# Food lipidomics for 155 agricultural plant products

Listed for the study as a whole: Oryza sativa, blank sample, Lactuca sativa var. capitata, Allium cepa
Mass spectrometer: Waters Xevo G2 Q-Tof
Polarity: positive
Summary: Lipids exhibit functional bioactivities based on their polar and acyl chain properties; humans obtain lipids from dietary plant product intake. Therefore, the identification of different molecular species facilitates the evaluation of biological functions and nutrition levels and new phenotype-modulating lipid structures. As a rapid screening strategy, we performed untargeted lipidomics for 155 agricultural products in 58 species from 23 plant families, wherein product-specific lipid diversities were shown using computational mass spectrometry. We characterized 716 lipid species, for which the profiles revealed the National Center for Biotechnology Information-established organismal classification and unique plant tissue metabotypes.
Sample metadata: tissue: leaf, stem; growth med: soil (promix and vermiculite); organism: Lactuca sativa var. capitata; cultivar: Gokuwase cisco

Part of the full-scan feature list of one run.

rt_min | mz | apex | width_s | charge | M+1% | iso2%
5.71 | 850.5855 | 4.7e2 | 22 | - | - | -
5.71 | 898.6992 | 4.2e2 | 14 | - | - | -
5.71 | 601.4165 | 3.2e2 | 16 | - | - | -
5.74 | 701.5722 | 1.4e3 | 9 | - | - | -
5.74 | 900.7037 | 7.5e2 | 20 | - | - | -
5.74 | 771.6452 | 4.8e2 | 13 | - | - | -
5.74 | 713.4994 | 2.8e2 | 20 | - | - | -
5.78 | 840.6522 | 1.5e3 | 10 | - | - | -
5.78 | 1000.7584 | 1.1e3 | 13 | - | - | -
5.78 | 575.5033 | 6.6e2 | 27 | - | - | -
5.78 | 779.5346 | 6.3e2 | 9 | - | - | -
5.78 | 169.1320 | 3.9e2 | 29 | - | - | -
5.78 | 850.6011 | 3.3e2 | 16 | - | - | -
5.78 | 883.7193 | 3.2e2 | 15 | - | - | -
5.82 | 896.6906 | 8.8e2 | 25 | - | - | -
5.82 | 190.9571 | 8.1e2 | 47 | - | - | -
5.82 | 897.6592 | 7.0e2 | 18 | - | - | -
5.82 | 378.3313 | 6.7e2 | 16 | - | - | -
5.82 | 907.4947 | 6.3e2 | 11 | - | - | -
5.82 | 378.8255 | 4.2e2 | 16 | - | - | -
5.82 | 916.5361 | 3.4e2 | 17 | - | - | -
5.85 | 690.5052 | 1.1e3 | 31 | - | - | -
5.85 | 845.6069 | 8.1e2 | 20 | - | - | -
5.85 | 1059.7482 | 7.0e2 | 15 | - | - | -
5.85 | 897.6786 | 6.3e2 | 13 | - | - | -
5.85 | 803.6468 | 4.2e2 | 20 | - | - | -
5.89 | 535.4237 | 1.4e3 | 17 | - | - | -
5.89 | 760.5775 | 1.2e3 | 8 | - | - | -
5.89 | 188.9589 | 9.3e2 | 24 | - | - | -
5.89 | 429.3723 | 7.8e2 | 8 | - | - | -
5.89 | 954.7432 | 5.8e2 | 13 | - | - | -
5.89 | 279.1684 | 2.9e2 | 18 | - | - | -
5.92 | 149.9321 | 7.8e2 | 47 | - | - | -
5.92 | 149.0231 | 4.8e2 | 12 | - | - | -
5.92 | 785.5447 | 4.1e2 | 20 | - | - | -
5.95 | 861.6564 | 1.1e3 | 15 | - | - | -
5.95 | 783.5631 | 9.4e2 | 27 | - | - | -
5.95 | 788.6049 | 5.5e2 | 22 | - | - | -
5.95 | 763.6057 | 3.2e2 | 12 | - | - | -
5.99 | 448.8375 | 1.2e3 | 11 | - | - | -
5.99 | 516.5102 | 1.2e3 | 18 | - | - | -
5.99 | 808.5370 | 8.7e2 | 15 | - | - | -
5.99 | 841.6651 | 8.6e2 | 12 | - | - | -
5.99 | 823.6726 | 7.3e2 | 8 | - | - | -
5.99 | 764.6208 | 7.0e2 | 10 | - | - | -
5.99 | 1004.7920 | 5.7e2 | 20 | - | - | -
5.99 | 630.5911 | 5.3e2 | 10 | - | - | -
5.99 | 897.7019 | 3.9e2 | 17 | - | - | -
6.02 | 1028.7765 | 1.3e3 | 8 | 1 | 87 | -
6.02 | 363.2668 | 1.2e3 | 11 | - | - | -
6.02 | 823.6498 | 7.3e2 | 22 | - | - | -
6.02 | 795.6500 | 5.2e2 | 13 | - | - | -
6.02 | 842.5605 | 4.8e2 | 18 | - | - | -
6.02 | 907.5130 | 4.6e2 | 10 | - | - | -
6.06 | 876.6046 | 1.0e3 | 14 | - | - | -
6.06 | 759.5855 | 9.2e2 | 18 | - | - | -
6.06 | 963.6351 | 6.1e2 | 16 | - | - | -
6.06 | 850.6092 | 4.9e2 | 13 | - | - | -
6.08 | 765.6199 | 6.9e2 | 18 | - | - | -
6.08 | 915.5587 | 5.7e2 | 15 | - | - | -
6.08 | 766.6422 | 3.6e2 | 26 | - | - | -
6.11 | 757.5470 | 6.2e2 | 16 | - | - | -
6.11 | 424.7909 | 3.7e2 | 22 | - | - | -
6.14 | 591.5319 | 1.4e3 | 15 | - | - | -
6.14 | 712.4908 | 1.0e3 | 27 | - | - | -
6.18 | 714.5077 | 8.7e2 | 24 | - | - | -
6.18 | 836.7116 | 8.4e2 | 7 | - | - | -
6.18 | 524.5009 | 7.5e2 | 14 | - | - | -
6.18 | 792.5414 | 7.0e2 | 24 | - | - | -
6.18 | 909.5090 | 4.5e2 | 24 | - | - | -
6.18 | 426.2950 | 3.6e2 | 11 | - | - | -
6.18 | 885.5522 | 2.9e2 | 9 | - | - | -
6.21 | 792.5560 | 1.5e3 | 12 | 1 | 17 | -
6.21 | 871.3816 | 1.2e3 | 11 | - | - | -
6.21 | 882.6904 | 8.6e2 | 14 | - | - | -
6.21 | 786.5926 | 8.5e2 | 16 | - | - | -
6.21 | 907.5217 | 6.6e2 | 13 | - | - | -
6.21 | 931.6052 | 6.1e2 | 10 | - | - | -
6.21 | 929.6234 | 5.4e2 | 17 | - | - | -
6.21 | 716.5249 | 5.3e2 | 40 | - | - | -
6.21 | 891.5389 | 4.6e2 | 22 | 1 | 86 | -
6.21 | 427.3137 | 3.6e2 | 14 | - | - | -
6.25 | 854.6550 | 9.4e2 | 12 | - | - | -
6.25 | 816.6584 | 4.7e2 | 15 | - | - | -
6.29 | 425.7958 | 1.5e3 | 12 | 2 | 64 | -
6.29 | 909.5298 | 5.6e2 | 11 | - | - | -
6.31 | 1033.8057 | 9.4e2 | 9 | - | - | -
6.31 | 1035.7325 | 8.4e2 | 6 | - | - | -
6.31 | 169.1323 | 5.4e2 | 9 | - | - | -
6.31 | 1036.7786 | 4.7e2 | 6 | - | - | -
6.34 | 149.9293 | 1.1e3 | 5 | - | - | -
6.34 | 784.5771 | 9.2e2 | 19 | - | - | -
6.34 | 279.2319 | 7.4e2 | 7 | - | - | -
6.34 | 188.9554 | 3.6e2 | 21 | - | - | -
6.34 | 611.4882 | 2.8e2 | 15 | - | - | -
6.35 | 429.3767 | 7.6e2 | 12 | - | - | -
6.37 | 856.6647 | 1.3e3 | 18 | - | - | -
6.37 | 873.7147 | 1.2e3 | 17 | - | - | -
6.37 | 780.0375 | 8.2e2 | 10 | 1 | 39 | -
6.37 | 536.4261 | 6.0e2 | 14 | - | - | -
6.37 | 577.5112 | 4.2e2 | 8 | - | - | -
6.39 | 1460.9571 | 9.2e2 | 13 | - | - | -
6.39 | 785.5405 | 7.1e2 | 5 | - | - | -
6.39 | 847.7142 | 7.0e2 | 6 | - | - | -
6.39 | 850.5725 | 4.4e2 | 7 | - | - | -
6.39 | 793.0296 | 4.1e2 | 12 | - | - | -
6.41 | 724.6771 | 9.9e2 | 8 | - | - | -
6.41 | 752.7220 | 8.1e2 | 7 | - | - | -
6.41 | 808.5494 | 6.0e2 | 13 | - | - | -
6.41 | 833.2353 | 4.9e2 | 6 | - | - | -
6.41 | 177.1633 | 4.9e2 | 7 | - | - | -
6.41 | 1038.8105 | 4.3e2 | 7 | - | - | -
6.41 | 798.6274 | 3.5e2 | 7 | - | - | -
6.41 | 887.7545 | 3.1e2 | 12 | - | - | -
6.43 | 581.4739 | 1.5e3 | 8 | - | - | -
6.43 | 409.3801 | 9.9e2 | 6 | - | - | -
6.43 | 1461.9401 | 9.8e2 | 10 | - | - | -
6.43 | 147.9277 | 8.9e2 | 13 | - | - | -
6.43 | 190.9596 | 4.8e2 | 12 | - | - | -
6.43 | 203.1807 | 3.8e2 | 9 | - | - | -
6.46 | 461.3729 | 9.2e2 | 8 | - | - | -
6.46 | 575.5074 | 4.5e2 | 8 | - | - | -
6.46 | 1443.9470 | 4.0e2 | 10 | 1 | 75 | -
6.48 | 581.4361 | 1.3e3 | 9 | - | - | -
6.48 | 1055.7729 | 1.0e3 | 4 | 1 | 77 | -
6.48 | 847.7342 | 9.0e2 | 6 | - | - | -
6.48 | 848.7101 | 7.1e2 | 9 | - | - | -
6.48 | 582.4671 | 6.0e2 | 13 | - | - | -
6.48 | 808.5633 | 4.6e2 | 12 | - | - | -
6.48 | 553.5586 | 3.7e2 | 12 | - | - | -
6.50 | 170.1306 | 8.3e2 | 31 | - | - | -
6.50 | 536.5045 | 5.7e2 | 6 | - | - | -
6.50 | 426.3059 | 5.5e2 | 11 | - | - | -
6.50 | 149.0200 | 4.5e2 | 21 | - | - | -
6.50 | 279.1632 | 2.8e2 | 20 | - | - | -
6.51 | 749.6296 | 1.2e3 | 10 | 1 | 55 | -
6.51 | 873.5201 | 9.4e2 | 6 | - | - | -
6.51 | 896.7109 | 8.5e2 | 7 | - | - | -
6.51 | 823.6722 | 8.1e2 | 6 | - | - | -
6.51 | 858.6701 | 6.9e2 | 3 | - | - | -
6.51 | 149.0235 | 6.6e2 | 12 | - | - | -
6.51 | 886.7293 | 6.5e2 | 10 | - | - | -
6.51 | 763.6062 | 5.6e2 | 5 | - | - | -
6.51 | 877.6928 | 3.0e2 | 8 | - | - | -
6.53 | 413.7999 | 9.8e2 | 16 | - | - | -
6.53 | 905.7715 | 9.0e2 | 4 | 1 | 45 | -
6.53 | 646.5845 | 3.6e2 | 7 | - | - | -
6.53 | 171.1498 | 3.2e2 | 9 | - | - | -
6.53 | 561.5348 | 3.1e2 | 6 | - | - | -
6.54 | 1461.9699 | 6.9e2 | 14 | - | - | -
6.54 | 822.6640 | 6.5e2 | 5 | - | - | -
6.54 | 908.5298 | 6.4e2 | 11 | - | - | -
6.54 | 783.5925 | 5.9e2 | 14 | - | - | -
6.54 | 712.4979 | 5.9e2 | 15 | - | - | -
6.54 | 892.5370 | 5.7e2 | 5 | - | - | -
6.54 | 650.6139 | 5.5e2 | 5 | - | - | -
6.54 | 740.6695 | 5.5e2 | 5 | - | - | -
6.54 | 715.5063 | 4.3e2 | 9 | - | - | -
6.54 | 741.6932 | 4.0e2 | 4 | - | - | -
6.54 | 409.3732 | 3.9e2 | 5 | - | - | -
6.55 | 845.6933 | 5.0e2 | 4 | - | - | -
6.55 | 760.5939 | 5.0e2 | 11 | - | - | -
6.57 | 391.2843 | 1.3e3 | 7 | - | - | -
6.57 | 507.5161 | 1.1e3 | 3 | - | - | -
6.57 | 1077.8561 | 9.5e2 | 5 | - | - | -
6.57 | 784.6439 | 8.7e2 | 5 | - | - | -
6.57 | 907.5131 | 5.2e2 | 8 | - | - | -
6.57 | 884.5405 | 4.2e2 | 6 | - | - | -
6.57 | 785.5646 | 3.3e2 | 3 | - | - | -
6.57 | 409.3939 | 3.2e2 | 5 | - | - | -
6.57 | 826.6215 | 2.9e2 | 6 | - | - | -
6.57 | 899.7528 | 2.8e2 | 10 | - | - | -
6.58 | 568.4341 | 6.1e2 | 7 | - | - | -
6.58 | 844.6970 | 5.5e2 | 4 | - | - | -
6.58 | 868.6499 | 5.1e2 | 8 | - | - | -
6.58 | 787.6186 | 3.4e2 | 4 | - | - | -
6.58 | 547.5183 | 3.2e2 | 6 | - | - | -
6.59 | 581.4630 | 1.0e3 | 7 | - | - | -
6.59 | 429.3651 | 3.6e2 | 5 | - | - | -
6.59 | 783.5505 | 2.9e2 | 2 | - | - | -
6.60 | 698.6907 | 6.6e2 | 4 | - | - | -
6.60 | 828.6343 | 4.3e2 | 6 | - | - | -
6.60 | 824.6666 | 4.0e2 | 8 | - | - | -
6.61 | 781.5488 | 1.0e3 | 4 | - | - | -
6.61 | 1464.9759 | 8.4e2 | 15 | 1 | 58 | -
6.61 | 581.4955 | 8.0e2 | 4 | - | - | -
6.61 | 1037.7519 | 5.4e2 | 5 | - | - | -
6.61 | 870.6047 | 4.5e2 | 3 | - | - | -
6.62 | 1076.8392 | 1.5e3 | 8 | 1 | 58 | 22
6.62 | 281.2479 | 6.9e2 | 5 | - | - | -
6.62 | 866.6855 | 4.9e2 | 9 | - | - | -
6.62 | 716.5315 | 4.0e2 | 6 | - | - | -
6.62 | 650.6373 | 3.7e2 | 6 | - | - | -
6.62 | 414.3099 | 3.6e2 | 6 | - | - | -
6.62 | 691.5064 | 3.1e2 | 6 | - | - | -
6.62 | 553.5405 | 1.5e3 | 3 | - | - | -
6.62 | 397.3813 | 9.4e2 | 4 | - | - | -
6.62 | 885.7529 | 6.0e2 | 3 | - | - | -
6.62 | 895.5489 | 5.8e2 | 5 | - | - | -
6.62 | 896.7202 | 5.2e2 | 3 | - | - | -
6.63 | 566.4523 | 1.3e3 | 8 | - | - | -
6.63 | 545.5502 | 6.3e2 | 5 | - | - | -
6.63 | 594.5754 | 5.2e2 | 4 | - | - | -
6.63 | 681.6407 | 4.5e2 | 2 | - | - | -
6.63 | 875.5448 | 3.6e2 | 5 | - | - | -
6.63 | 665.6588 | 3.6e2 | 3 | - | - | -
6.63 | 882.6922 | 3.3e2 | 6 | - | - | -
6.63 | 688.5040 | 2.9e2 | 3 | - | - | -
6.64 | 874.7236 | 8.2e2 | 6 | - | - | -
6.64 | 865.6890 | 7.4e2 | 5 | - | - | -
6.64 | 567.4470 | 6.2e2 | 4 | - | - | -
6.64 | 1446.9626 | 5.3e2 | 6 | - | - | -
6.64 | 824.6940 | 4.1e2 | 5 | - | - | -
6.65 | 690.5163 | 8.4e2 | 3 | - | - | -
6.65 | 782.5803 | 7.8e2 | 3 | - | - | -
6.65 | 537.5261 | 6.1e2 | 5 | - | - | -
6.65 | 607.5935 | 5.3e2 | 6 | - | - | -
6.65 | 627.5829 | 5.1e2 | 4 | - | - | -
6.65 | 874.7462 | 4.6e2 | 4 | - | - | -
6.65 | 628.5773 | 3.8e2 | 7 | - | - | -
6.65 | 582.4923 | 3.3e2 | 4 | - | - | -
6.66 | 1059.8291 | 1.2e3 | 6 | - | - | -
6.66 | 712.4835 | 1.2e3 | 4 | - | - | -
6.66 | 535.4433 | 1.2e3 | 4 | - | - | -
6.66 | 664.6587 | 8.0e2 | 2 | - | - | -
6.66 | 588.5794 | 6.2e2 | 5 | - | - | -
6.66 | 749.6134 | 5.2e2 | 3 | - | - | -
6.66 | 825.6823 | 4.9e2 | 2 | - | - | -
6.66 | 880.6320 | 4.9e2 | 4 | - | - | -
6.66 | 808.5387 | 3.6e2 | 8 | - | - | -
6.66 | 325.3433 | 3.4e2 | 4 | - | - | -
6.66 | 757.5655 | 3.3e2 | 3 | - | - | -
6.66 | 620.5846 | 2.8e2 | 4 | - | - | -
6.67 | 1464.9978 | 1.2e3 | 11 | - | - | -
6.67 | 593.4708 | 8.0e2 | 5 | - | - | -
6.67 | 783.5740 | 6.8e2 | 4 | - | - | -
6.67 | 1060.8193 | 5.3e2 | 8 | - | - | -
6.67 | 1032.7889 | 4.7e2 | 5 | - | - | -
6.67 | 786.6009 | 4.6e2 | 6 | - | - | -
6.67 | 910.7539 | 4.5e2 | 3 | - | - | -
6.67 | 613.4924 | 3.9e2 | 8 | - | - | -
6.67 | 793.5512 | 3.0e2 | 7 | - | - | -
6.68 | 760.5763 | 9.9e2 | 11 | - | - | -
6.68 | 888.7722 | 5.0e2 | 7 | - | - | -
6.68 | 885.5602 | 4.3e2 | 6 | 1 | 75 | -
6.68 | 887.7284 | 1.5e3 | 7 | - | - | -
6.68 | 896.7357 | 8.2e2 | 4 | - | - | -
6.68 | 785.5587 | 6.2e2 | 5 | - | - | -
6.68 | 593.5586 | 6.2e2 | 4 | - | - | -
6.68 | 1445.9735 | 6.0e2 | 11 | - | - | -
6.68 | 929.6369 | 5.5e2 | 6 | 1 | 92 | -
6.68 | 713.4930 | 5.1e2 | 9 | - | - | -
6.68 | 844.6035 | 4.6e2 | 11 | - | - | -
6.68 | 874.5565 | 4.4e2 | 4 | - | - | -
6.68 | 425.8019 | 3.4e2 | 8 | - | - | -
6.68 | 279.1574 | 3.2e2 | 5 | - | - | -
6.68 | 845.6844 | 2.9e2 | 5 | - | - | -
6.69 | 594.5926 | 6.8e2 | 6 | - | - | -
6.69 | 781.5606 | 6.2e2 | 7 | - | - | -
6.69 | 1446.9368 | 3.5e2 | 6 | - | - | -
6.71 | 756.5380 | 8.7e2 | 6 | - | - | -
6.71 | 425.3724 | 3.6e2 | 4 | - | - | -
6.71 | 874.7562 | 3.1e2 | 5 | - | - | -
6.71 | 391.2850 | 1.4e3 | 7 | - | - | -
6.71 | 887.7555 | 1.3e3 | 7 | - | - | -
6.71 | 582.5873 | 9.6e2 | 4 | - | - | -
6.71 | 784.5726 | 8.9e2 | 5 | - | - | -
6.71 | 765.6175 | 7.0e2 | 7 | - | - | -
6.71 | 688.4935 | 5.6e2 | 3 | - | - | -
6.71 | 929.6245 | 5.4e2 | 7 | - | - | -
6.71 | 766.6374 | 5.1e2 | 7 | - | - | -
6.71 | 892.5453 | 4.8e2 | 9 | - | - | -
6.71 | 868.6684 | 4.1e2 | 5 | - | - | -
6.71 | 691.5195 | 3.1e2 | 6 | - | - | -
6.73 | 720.6545 | 1.6e3 | 3 | - | - | -
6.73 | 909.0342 | 5.4e2 | 4 | - | - | -
6.73 | 575.5024 | 4.3e2 | 6 | - | - | -
6.73 | 698.6427 | 3.4e2 | 5 | - | - | -
6.74 | 850.6270 | 1.1e3 | 5 | 1 | 76 | -
6.74 | 850.5901 | 9.4e2 | 3 | - | - | -
6.74 | 907.5294 | 6.4e2 | 7 | 2 | 89 | -
6.74 | 167.0354 | 4.3e2 | 9 | - | - | -
6.74 | 594.4643 | 4.3e2 | 5 | - | - | -
6.74 | 807.5459 | 3.3e2 | 5 | - | - | -
6.75 | 1439.9665 | 6.4e2 | 5 | - | - | -
6.75 | 765.6432 | 5.5e2 | 3 | - | - | -
6.75 | 565.5527 | 4.3e2 | 2 | - | - | -
6.75 | 696.6241 | 3.4e2 | 3 | - | - | -
6.76 | 885.7084 | 7.1e2 | 5 | - | - | -
6.76 | 554.4471 | 7.0e2 | 4 | - | - | -
6.76 | 568.4251 | 4.4e2 | 7 | - | - | -
6.76 | 1445.9496 | 3.8e2 | 6 | - | - | -
6.76 | 582.4695 | 3.8e2 | 2 | - | - | -
6.77 | 429.3733 | 7.4e2 | 5 | - | - | -
6.77 | 909.5338 | 6.0e2 | 6 | 1 | 49 | -
6.77 | 558.5295 | 3.7e2 | 4 | - | - | -
6.77 | 563.5308 | 3.4e2 | 4 | - | - | -
6.77 | 532.4078 | 1.3e3 | 4 | - | - | -
6.77 | 708.6405 | 6.8e2 | 2 | 1 | 60 | -
6.77 | 757.5461 | 4.1e2 | 7 | - | - | -
6.77 | 537.4392 | 3.5e2 | 7 | - | - | -
6.77 | 899.5428 | 3.3e2 | 2 | - | - | -
6.78 | 714.5111 | 6.8e2 | 6 | - | - | -
6.78 | 716.5344 | 5.8e2 | 2 | - | - | -
6.78 | 783.5746 | 4.8e2 | 5 | - | - | -
6.78 | 569.4323 | 4.5e2 | 3 | - | - | -
6.78 | 1447.9685 | 3.9e2 | 4 | - | - | -
6.79 | 1054.8452 | 1.3e3 | 5 | - | - | -
6.79 | 581.4737 | 1.3e3 | 11 | - | - | -
6.79 | 169.1294 | 7.4e2 | 4 | - | - | -
6.79 | 908.0138 | 5.9e2 | 3 | 1 | 72 | -
6.79 | 786.6083 | 5.6e2 | 4 | - | - | -
6.79 | 392.2878 | 4.8e2 | 8 | - | - | -
6.79 | 858.5276 | 4.5e2 | 4 | - | - | -
6.79 | 595.5839 | 3.3e2 | 4 | - | - | -
6.79 | 885.5381 | 3.1e2 | 3 | - | - | -
6.79 | 874.7394 | 3.0e2 | 2 | - | - | -
6.79 | 888.6991 | 2.8e2 | 4 | - | - | -
6.79 | 1058.8081 | 8.0e2 | 2 | - | - | -
6.79 | 784.5784 | 7.0e2 | 5 | - | - | -
6.79 | 720.6435 | 6.9e2 | 3 | - | - | -
6.79 | 533.4162 | 5.2e2 | 5 | - | - | -
6.79 | 782.5286 | 1.1e3 | 2 | - | - | -
6.79 | 170.1248 | 9.5e2 | 2 | - | - | -
6.79 | 760.5853 | 6.2e2 | 10 | - | - | -
6.79 | 708.6685 | 4.8e2 | 4 | - | - | -
6.79 | 425.7925 | 4.6e2 | 3 | - | - | -
6.79 | 569.4189 | 3.6e2 | 2 | - | - | -
6.79 | 409.3774 | 3.4e2 | 8 | - | - | -
6.79 | 868.6855 | 3.3e2 | 6 | - | - | -
6.80 | 170.1292 | 1.0e3 | 19 | - | - | -
6.80 | 855.5219 | 8.2e2 | 4 | 1 | 62 | -
6.80 | 582.5858 | 6.1e2 | 6 | - | - | -
6.80 | 594.4758 | 5.3e2 | 2 | - | - | -
6.80 | 1446.9568 | 4.6e2 | 3 | - | - | -
6.80 | 844.5964 | 4.3e2 | 3 | - | - | -
6.80 | 909.5149 | 4.2e2 | 2 | - | - | -
6.80 | 885.5543 | 4.1e2 | 2 | - | - | -
6.80 | 593.4551 | 3.8e2 | 2 | - | - | -
6.80 | 888.7640 | 3.8e2 | 2 | - | - | -
6.80 | 783.6069 | 3.1e2 | 4 | - | - | -
6.80 | 780.5428 | 9.8e2 | 8 | - | - | -
6.80 | 149.9337 | 5.7e2 | 4 | - | - | -
6.80 | 1438.9745 | 5.5e2 | 2 | - | - | -
6.80 | 1460.9548 | 4.3e2 | 2 | - | - | -
6.80 | 601.4265 | 3.3e2 | 3 | - | - | -
6.80 | 549.5202 | 3.1e2 | 4 | - | - | -
6.81 | 750.6288 | 1.5e3 | 4 | 1 | 32 | -
6.81 | 1057.7944 | 7.9e2 | 3 | - | - | -
6.81 | 199.1708 | 3.8e2 | 9 | - | - | -
6.82 | 782.5672 | 1.5e3 | 11 | 1 | 33 | -
6.82 | 899.7339 | 1.2e3 | 9 | - | - | -
6.82 | 1464.0107 | 1.0e3 | 4 | - | - | -
6.82 | 857.5180 | 9.1e2 | 5 | - | - | -
6.82 | 413.7997 | 5.3e2 | 5 | - | - | -
6.82 | 665.6263 | 4.3e2 | 2 | - | - | -
6.82 | 597.4851 | 3.4e2 | 2 | - | - | -
6.82 | 700.6567 | 6.1e2 | 4 | - | - | -
6.82 | 1009.8171 | 4.6e2 | 3 | - | - | -
6.82 | 896.7172 | 4.5e2 | 3 | - | - | -
6.82 | 714.4766 | 4.4e2 | 3 | - | - | -
6.82 | 856.6790 | 3.6e2 | 4 | - | - | -
6.83 | 894.5291 | 1.1e3 | 1 | - | - | -
6.83 | 781.5549 | 7.9e2 | 4 | - | - | -
6.83 | 1034.8120 | 6.1e2 | 3 | - | - | -
6.83 | 892.5416 | 4.8e2 | 6 | - | - | -
6.83 | 740.7156 | 3.9e2 | 5 | - | - | -
6.83 | 569.4348 | 3.0e2 | 3 | - | - | -
6.83 | 147.9316 | 8.9e2 | 5 | - | - | -
6.83 | 595.4811 | 8.6e2 | 3 | - | - | -
6.83 | 1448.9646 | 6.1e2 | 5 | - | - | -
6.83 | 537.4297 | 5.0e2 | 7 | - | - | -
6.83 | 188.9578 | 8.5e2 | 4 | - | - | -
6.83 | 147.9289 | 7.7e2 | 2 | - | - | -
6.83 | 167.0347 | 6.1e2 | 1 | - | - | -
6.83 | 596.4901 | 6.0e2 | 5 | - | - | -
6.83 | 910.5468 | 4.9e2 | 3 | - | - | -
6.83 | 900.5427 | 4.7e2 | 1 | - | - | -
6.83 | 1058.8045 | 4.6e2 | 2 | - | - | -
6.83 | 1055.8486 | 4.0e2 | 4 | - | - | -
6.83 | 808.5461 | 3.1e2 | 2 | - | - | -
6.83 | 1462.0015 | 2.9e2 | 2 | - | - | -
6.84 | 901.5230 | 7.3e2 | 2 | - | - | -
6.84 | 767.6519 | 4.7e2 | 3 | - | - | -
6.84 | 537.4435 | 4.4e2 | 4 | - | - | -
6.84 | 425.7995 | 4.2e2 | 2 | - | - | -
6.84 | 1079.8424 | 3.7e2 | 4 | - | - | -
6.84 | 661.6348 | 3.4e2 | 5 | - | - | -
6.84 | 531.5166 | 3.3e2 | 4 | - | - | -
6.84 | 842.6656 | 3.0e2 | 9 | - | - | -
6.84 | 901.0355 | 1.4e3 | 5 | - | - | -
6.84 | 581.4663 | 8.4e2 | 1 | 1 | 29 | -
6.84 | 885.7232 | 7.4e2 | 6 | - | - | -
6.84 | 552.4380 | 6.9e2 | 2 | - | - | -
6.84 | 895.5515 | 5.6e2 | 3 | - | - | -
6.84 | 701.6714 | 5.3e2 | 3 | - | - | -
6.84 | 648.6198 | 5.3e2 | 6 | - | - | -
6.84 | 731.6818 | 4.4e2 | 3 | - | - | -
6.84 | 594.5715 | 3.3e2 | 2 | - | - | -
6.84 | 699.6450 | 2.9e2 | 3 | - | - | -
